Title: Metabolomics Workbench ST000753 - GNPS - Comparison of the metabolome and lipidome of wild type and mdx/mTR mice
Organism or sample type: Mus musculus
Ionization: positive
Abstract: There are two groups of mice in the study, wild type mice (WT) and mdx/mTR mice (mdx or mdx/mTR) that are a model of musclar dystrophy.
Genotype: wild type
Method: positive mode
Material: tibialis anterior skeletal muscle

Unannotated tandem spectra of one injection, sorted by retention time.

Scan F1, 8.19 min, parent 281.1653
strong (>30%): 149.0222 150.0256 151.0274
medium (5-30%): 206.0911 207.0908 281.1654
weak (<5%): 122.0342 123.0349 205.0851

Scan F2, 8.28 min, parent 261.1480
strong (>30%): 98.9743 99.9808 140.0083 141.0076 160.0432 261.1467
medium (5-30%): 159.0333 201.0160

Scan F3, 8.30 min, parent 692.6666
strong (>30%): 414.2698 692.6658
medium (5-30%): 59.0621 301.1402 302.1427 395.3192 413.2664 421.3303 573.4859 675.5777
weak (<5%): 393.2984 407.3183 577.5109 587.5170 616.6058 657.5872 674.6321 675.5258

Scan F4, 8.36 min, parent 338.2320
strong (>30%): 59.0632
medium (5-30%): 60.0670 60.0812 149.0204 279.1544 280.0855 321.3210
weak (<5%): 83.0866 303.3142

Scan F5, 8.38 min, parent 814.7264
strong (>30%): 184.0728 634.6417 652.6562 796.6906
medium (5-30%): 264.2678 265.2705 616.6358 633.6328
weak (<5%): 185.0751 266.2762 615.6257 632.6343 651.6544 673.5114 673.6068 771.4940

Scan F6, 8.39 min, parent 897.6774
strong (>30%): 837.6786 897.6642
medium (5-30%): 301.1407 619.5311 778.6107
weak (<5%): 654.6315 780.6011 839.6926 845.6764

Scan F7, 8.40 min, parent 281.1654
strong (>30%): 149.0228 150.0261 151.0276
medium (5-30%): 206.0878 207.0906 281.1635
weak (<5%): 122.0307 123.0337 205.0842

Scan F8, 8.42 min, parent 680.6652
strong (>30%): 409.3305 575.5045 607.3923 663.4540
medium (5-30%): 59.0628 381.3001 383.3154 407.3150 495.2652 547.4706 551.3283
weak (<5%): 435.3483 439.2016 604.6097 662.6485

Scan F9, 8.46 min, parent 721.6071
strong (>30%): 721.6011
medium (5-30%): 59.0625 580.5452 630.6157
weak (<5%): 74.0979 184.0741 264.2699 451.2190 604.6033 632.3860 648.6304 648.6517 661.5129 719.2122

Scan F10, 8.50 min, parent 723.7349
strong (>30%): 663.4453
medium (5-30%): 59.0630 495.2725 551.3259 607.3889 723.7383
weak (<5%): 607.4212 608.5542 632.6174 664.4430 674.6359 706.4862

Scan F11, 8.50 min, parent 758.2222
strong (>30%): 758.2217
medium (5-30%): 281.0502 341.0177 415.0352 429.0879 503.1041
weak (<5%): 147.0654 184.0728 207.0322 221.0836 267.0001 295.1042 326.9662 355.0698

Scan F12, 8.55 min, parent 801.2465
strong (>30%): 184.0723 801.2506
medium (5-30%): 59.0613 219.1754 784.5339
weak (<5%): 139.1229 700.5106 742.4625 758.5035 783.6523

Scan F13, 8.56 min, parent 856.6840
strong (>30%): 838.7158 856.6913
medium (5-30%): 292.3010 658.6504 673.5170 676.6628 761.5094 797.5153
weak (<5%): 184.0734 646.6567 660.6559 694.6658 773.5411 791.5564

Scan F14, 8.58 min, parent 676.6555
strong (>30%): 676.6616
medium (5-30%): 292.3004 658.6610 658.6950
weak (<5%): 88.1130 264.2660 280.2951 282.2734 310.3155 641.6448 644.6210 646.6545 646.6671 658.6364 659.5433 659.5856

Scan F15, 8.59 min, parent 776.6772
strong (>30%): 184.0729 385.2760 392.2897 635.5362 716.4515
medium (5-30%): 88.1125 133.0851 307.3028 387.2876 391.2726 508.2865 547.4990 573.4808 591.3592 661.6080 663.4717 716.4877 759.5449

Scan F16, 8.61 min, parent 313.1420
strong (>30%): 91.0552 149.0219 205.0839 313.1413
medium (5-30%): 121.0277 239.0766 271.9350
weak (<5%): 59.0634 65.0421 103.0375 110.0610 212.1411 253.2046

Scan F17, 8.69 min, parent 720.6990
strong (>30%): 421.3299 423.3469 579.5341 601.5170 720.6974
medium (5-30%): 59.0625 184.0707 435.3411 605.5488 703.5933
weak (<5%): 263.2368 449.3515 573.4875 587.5033 644.6391 685.5576 703.6420 718.3162

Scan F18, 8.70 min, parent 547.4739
strong (>30%): 547.4733
medium (5-30%): 530.3847
weak (<5%): 69.0738 71.0879 123.1256 135.1157 137.1342 161.1322 403.2376 404.2245 529.5351 530.3571

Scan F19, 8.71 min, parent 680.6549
strong (>30%): 663.4553
medium (5-30%): 495.2656 551.3281 607.3907
weak (<5%): 439.2037 645.5813 662.6509 680.6491

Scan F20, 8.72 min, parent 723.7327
strong (>30%): 663.4556 723.7340
medium (5-30%): 59.0623 88.1120 495.2617 551.3317 607.3960 618.6208 706.5012
weak (<5%): 423.3391 425.3517 604.5487 636.6215

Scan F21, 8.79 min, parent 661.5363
strong (>30%): 661.5322
weak (<5%): 301.1443 383.3179 405.3064 435.4590 551.4946 551.5174 559.5340 573.4778 573.5191 611.5682 629.5980 643.6021 643.6426 644.5623

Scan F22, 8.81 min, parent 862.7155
strong (>30%): 827.7112 862.7231
medium (5-30%): 547.4735 573.4884 845.7303
weak (<5%): 184.0716 311.2567 545.4571 549.4833 571.4763 575.5040 591.4958 599.5045 601.5104 804.5363 809.6987

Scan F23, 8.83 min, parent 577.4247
strong (>30%): 577.4261
medium (5-30%): 197.0795 281.1582
weak (<5%): 81.0723 133.0892 133.1028 149.1347 163.1463 167.0717 181.0905 191.1740 273.1570 280.1552 282.1674 441.3087 535.5122 545.5781 560.3756

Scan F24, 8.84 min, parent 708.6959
strong (>30%): 409.3319 411.3481 435.3482 575.5055 603.5343
medium (5-30%): 59.0627 437.3638 691.5901
weak (<5%): 263.2381 265.2555 463.3821 632.6373

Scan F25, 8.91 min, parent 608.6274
strong (>30%): 608.6338
medium (5-30%): 268.2992 340.3558 590.6254 591.6024
weak (<5%): 88.1160 111.1093 286.3134 311.2624 496.2544 496.2811 530.5341 552.3417 555.5773 559.5500 591.3463 591.5476 606.7009

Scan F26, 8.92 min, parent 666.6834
strong (>30%): 313.2773 337.2764 551.5017 575.5160 610.3980 617.5756 649.6464 666.6802
medium (5-30%): 59.0654 311.2885 554.3311 575.4927 593.5031 613.5934 631.5753 631.5978 648.6598 649.5966

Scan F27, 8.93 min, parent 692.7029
strong (>30%): 301.1418 413.2669 414.2696 692.7005
medium (5-30%): 302.1471 337.2712 577.5157 632.6572 657.5922 657.6483 675.4693 675.6660
weak (<5%): 59.0637 302.1359 339.2844 672.6263 675.5427 675.5903

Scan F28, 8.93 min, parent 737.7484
strong (>30%): 737.7482
medium (5-30%): 88.1123 440.3799 579.5298 604.5331 650.6375 702.5808
weak (<5%): 59.0627 432.2843 437.3597 603.5225 632.5556 632.6075 632.6292 632.6531 720.5146 720.7429 735.2832

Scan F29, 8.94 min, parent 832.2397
strong (>30%): 832.2421
medium (5-30%): 281.0520 355.0712
weak (<5%): 147.0649 184.0730 207.0332 221.0853 266.9992 295.1057 341.0202 400.9881 415.0393 429.0894 489.0610 503.1093 577.1263 691.6522 815.2148

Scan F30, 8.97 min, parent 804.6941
strong (>30%): 184.0730
medium (5-30%): 88.1123 413.2694 414.2702 547.4746 573.4819 575.5020 601.5196 621.4926 745.4776 746.6060
weak (<5%): 621.5170 689.6368 744.6146 746.5625 787.6330 802.0997 802.1596
